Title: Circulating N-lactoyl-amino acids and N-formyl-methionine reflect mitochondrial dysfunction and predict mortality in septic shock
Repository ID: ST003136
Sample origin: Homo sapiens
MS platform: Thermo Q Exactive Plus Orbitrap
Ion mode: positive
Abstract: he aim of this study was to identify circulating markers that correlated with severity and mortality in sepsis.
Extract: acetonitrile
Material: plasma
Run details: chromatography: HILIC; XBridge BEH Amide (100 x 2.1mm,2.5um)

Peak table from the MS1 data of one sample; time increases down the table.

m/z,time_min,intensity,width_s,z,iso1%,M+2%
250.045,2.41,3.5e4,10,-,-,-
516.305,2.41,3.4e4,14,-,-,-
129.066,2.43,2.2e5,9,-,-,-
112.051,2.43,9.7e4,9,-,-,-
95.024,2.43,6.6e4,10,-,-,-
524.275,2.43,5.1e4,19,-,-,-
228.069,2.43,4.8e4,24,-,-,-
115.087,2.43,4.1e4,16,-,-,-
135.044,2.43,3.9e4,30,-,-,-
145.097,2.45,3.3e5,9,1,7,-
109.032,2.45,2.5e5,8,-,-,-
84.044,2.45,1.2e5,60,-,-,-
500.276,2.45,7.2e4,24,-,-,-
167.056,2.48,1.2e5,14,-,-,-
223.105,2.48,1.2e5,18,-,-,-
273.060,2.48,6.3e4,11,-,-,-
163.123,2.48,4.1e4,11,-,-,-
141.004,2.48,3.8e4,9,-,-,-
129.102,2.48,3.6e4,13,-,-,-
284.139,2.48,3.5e4,15,-,-,-
167.079,2.50,8.0e5,5,-,-,-
476.275,2.50,6.2e4,23,-,-,-
687.185,2.50,5.3e4,8,-,-,-
189.038,2.50,4.9e4,14,-,-,-
203.150,2.50,4.3e4,10,-,-,-
558.247,2.50,4.2e4,20,-,-,-
121.072,2.52,8.3e5,4,-,-,-
476.349,2.52,5.4e4,9,-,-,-
211.020,2.52,4.1e4,13,-,-,-
172.040,2.54,6.3e5,4,-,-,-
96.044,2.54,3.9e5,13,-,-,-
183.053,2.54,5.7e4,10,-,-,-
162.986,2.54,3.9e4,9,-,-,-
150.058,2.56,3.1e5,4,-,-,-
168.083,2.56,5.4e4,10,-,-,-
895.715,2.56,3.7e4,28,1,54,-
302.233,2.58,8.7e5,24,1,19,2
486.261,2.58,7.3e4,29,1,34,-
330.228,2.58,4.7e4,25,-,-,-
375.098,2.58,4.5e4,44,-,-,-
